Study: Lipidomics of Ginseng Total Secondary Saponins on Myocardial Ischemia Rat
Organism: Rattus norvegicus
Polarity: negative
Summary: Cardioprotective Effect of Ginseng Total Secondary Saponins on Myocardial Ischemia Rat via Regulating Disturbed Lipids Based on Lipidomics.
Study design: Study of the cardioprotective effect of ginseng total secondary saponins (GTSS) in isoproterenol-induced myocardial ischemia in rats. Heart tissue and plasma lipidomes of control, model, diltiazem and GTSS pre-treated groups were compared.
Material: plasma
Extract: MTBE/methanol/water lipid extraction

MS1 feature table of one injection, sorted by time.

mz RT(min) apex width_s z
845.910 13.43 3.3e3 5 -
846.896 13.43 3.3e3 5 -
922.580 13.43 3.0e3 14 -
845.422 13.43 2.9e3 5 3
431.333 13.43 2.4e3 6 -
846.529 13.43 2.3e3 5 3
846.938 13.43 2.0e3 5 -
845.180 13.43 1.8e3 4 -
845.330 13.43 1.7e3 4 -
684.615 13.44 1.0e4 6 1
971.623 13.44 8.6e3 7 1
888.682 13.44 8.0e3 7 1
997.623 13.44 5.4e3 7 -
845.923 13.44 3.1e3 4 -
845.391 13.44 2.8e3 5 2
845.303 13.44 2.2e3 4 -
845.793 13.46 5.0e3 7 1
998.645 13.46 4.9e3 6 -
913.610 13.46 3.5e3 6 1
898.691 13.46 3.0e3 5 -
845.381 13.46 2.0e3 8 2
845.404 13.46 1.9e3 6 -
845.983 13.46 1.9e3 5 1
835.603 13.46 1.8e3 7 -
905.630 13.48 1.0e4 7 -
652.589 13.48 8.1e3 4 -
893.605 13.48 7.3e3 7 -
921.629 13.48 4.1e3 7 -
947.645 13.48 4.1e3 7 -
1007.665 13.48 3.2e3 4 -
910.661 13.49 7.4e3 5 1
942.687 13.49 7.2e3 5 -
863.652 13.49 4.2e3 10 -
850.560 13.49 4.2e3 19 -
855.660 13.49 3.2e3 7 -
804.577 13.49 2.6e3 19 -
964.702 13.51 1.1e4 4 1
832.647 13.51 4.7e3 4 -
803.564 13.51 4.5e3 17 -
868.689 13.51 3.8e3 4 -
899.692 13.51 1.5e3 5 -
888.669 13.53 1.1e4 7 1
886.554 13.53 3.4e3 21 -
758.609 13.55 9.0e3 6 -
847.695 13.55 5.9e3 4 1
856.596 13.55 2.1e3 15 -
985.639 13.57 9.9e3 11 1
872.682 13.57 7.4e3 6 -
940.702 13.57 6.2e3 7 -
945.675 13.58 1.0e4 10 -
953.695 13.58 1.0e4 7 1
920.651 13.58 6.3e3 10 -
860.831 13.58 5.1e3 9 2
859.208 13.58 2.8e3 8 -
859.184 13.58 2.6e3 5 -
861.038 13.58 2.5e3 5 3
861.264 13.58 2.1e3 7 -
860.795 13.60 9.0e3 6 -
859.357 13.60 5.4e3 6 2
859.423 13.60 5.4e3 7 2
860.026 13.60 4.6e3 7 3
860.894 13.60 4.5e3 6 -
859.946 13.60 4.3e3 7 2
860.983 13.60 3.9e3 6 2
859.066 13.60 3.9e3 5 3
860.098 13.60 3.4e3 7 3
861.068 13.60 3.3e3 6 -
861.092 13.60 3.2e3 8 -
861.010 13.60 3.2e3 5 -
858.749 13.60 3.1e3 7 2
859.188 13.60 2.9e3 7 -
859.216 13.60 2.9e3 7 -
859.113 13.60 2.7e3 8 3
860.462 13.60 2.7e3 5 3
859.031 13.60 2.3e3 5 3
850.703 13.60 2.0e3 8 -
799.671 13.62 9.7e3 6 -
966.691 13.62 7.3e3 8 1
875.679 13.62 6.3e3 6 -
859.439 13.62 6.3e3 8 3
859.901 13.62 6.1e3 7 2
860.849 13.62 5.9e3 7 -
859.962 13.62 5.6e3 7 2
859.348 13.62 5.2e3 8 2
424.831 13.62 5.0e3 7 -
859.413 13.62 4.9e3 6 2
860.062 13.62 4.9e3 5 2
859.981 13.62 4.2e3 8 2
861.028 13.62 4.2e3 5 -
859.233 13.62 4.1e3 8 3
859.323 13.62 4.1e3 6 -
860.083 13.62 4.0e3 7 3
903.718 13.62 4.0e3 7 -
859.050 13.62 3.6e3 5 3
859.970 13.62 3.5e3 5 3
860.921 13.62 3.1e3 8 -
860.976 13.62 2.5e3 6 2
857.085 13.62 2.3e3 7 -
919.646 13.63 9.9e3 10 -
860.786 13.63 7.9e3 9 -
1011.642 13.63 5.7e3 10 -
860.930 13.63 4.8e3 6 -
860.050 13.63 4.6e3 5 2
859.312 13.63 4.5e3 8 1
859.384 13.63 4.5e3 6 2
859.332 13.63 4.0e3 8 -
860.005 13.63 3.9e3 4 2
859.376 13.63 3.9e3 9 2
860.876 13.63 3.8e3 8 2
859.170 13.63 3.4e3 7 3
859.243 13.63 3.4e3 5 -
860.524 13.63 3.3e3 6 3
860.227 13.63 3.2e3 8 3
859.149 13.63 3.2e3 4 3
859.124 13.63 3.2e3 7 3
860.282 13.63 3.1e3 8 3
860.965 13.63 2.8e3 5 -
859.295 13.63 2.8e3 9 -
860.264 13.63 2.7e3 6 -
956.661 13.63 2.7e3 6 -
860.938 13.63 2.6e3 9 -
861.120 13.63 2.4e3 7 2
861.108 13.63 2.3e3 7 2
860.073 13.63 2.2e3 9 3
857.823 13.63 2.1e3 7 -
858.887 13.63 2.1e3 5 3
927.749 13.63 2.0e3 7 -
656.576 13.65 8.6e3 5 -
946.676 13.65 4.7e3 10 -
859.279 13.65 3.2e3 8 1
861.019 13.65 2.9e3 6 -
858.804 13.65 2.6e3 5 3
919.666 13.65 2.4e3 9 -
858.919 13.65 2.2e3 5 3
728.642 13.67 7.7e3 4 -
934.642 13.67 6.8e3 11 -
1026.219 13.67 6.6e3 5 -
928.656 13.67 5.4e3 12 -
428.344 13.67 4.6e3 4 -
882.704 13.67 4.2e3 4 -
725.510 13.67 4.1e3 22 -
1025.160 13.67 3.6e3 10 -
830.563 13.67 1.5e3 23 -
846.662 13.68 8.8e3 6 1
1063.653 13.68 7.0e3 5 1
684.589 13.68 6.5e3 7 -
873.679 13.68 6.2e3 10 -
907.622 13.68 5.6e3 9 1
1027.156 13.68 4.0e3 5 -
914.650 13.68 3.0e3 5 -
925.659 13.68 2.9e3 5 -
1064.265 13.70 9.6e3 5 -
1015.225 13.70 7.3e3 5 1
1027.184 13.70 5.6e3 6 1
694.636 13.74 6.0e3 5 1
1067.642 13.74 2.1e3 4 -
861.713 13.75 1.2e4 5 1
984.745 13.75 5.7e3 4 1
668.621 13.75 4.6e3 5 -
1077.672 13.75 3.5e3 4 -
912.719 13.77 6.5e3 9 1
999.655 13.77 6.0e3 7 1
436.859 13.77 3.5e3 5 -
1010.760 13.77 3.3e3 7 -
1025.656 13.77 2.9e3 9 1
1026.676 13.77 2.8e3 5 -
702.618 13.79 9.8e3 7 1
780.635 13.79 8.6e3 8 1
958.688 13.79 6.3e3 8 1
957.670 13.79 6.2e3 9 1
751.658 13.79 5.9e3 5 1
738.663 13.79 5.6e3 7 1
921.637 13.79 4.3e3 5 -
980.707 13.79 2.8e3 5 -
666.641 13.79 2.1e3 5 -
874.526 13.79 1.3e3 9 -
729.637 13.81 7.4e3 10 1
948.658 13.81 4.8e3 7 -
902.731 13.81 3.6e3 5 -
723.627 13.83 3.4e3 4 -
693.598 13.83 2.2e3 5 -
829.560 13.84 4.4e3 44 -
966.720 13.84 4.0e3 5 -
831.661 13.84 3.2e3 17 -
696.607 13.84 3.2e3 5 -
940.648 13.84 2.6e3 40 -
857.677 13.86 7.4e3 23 -
804.579 13.86 3.6e3 10 1
870.549 13.86 1.9e3 7 -
873.461 13.86 9.1e2 8 -
916.703 13.88 8.1e3 8 1
855.661 13.88 1.7e3 38 -
568.363 13.88 1.7e3 16 -
965.197 13.90 3.6e3 9 1
831.597 13.92 5.0e3 57 -
943.722 13.92 2.3e3 5 -
898.581 13.92 2.0e3 8 -
951.679 13.94 1.7e3 11 -
986.761 13.95 8.3e3 8 1
716.633 13.95 4.5e3 5 -
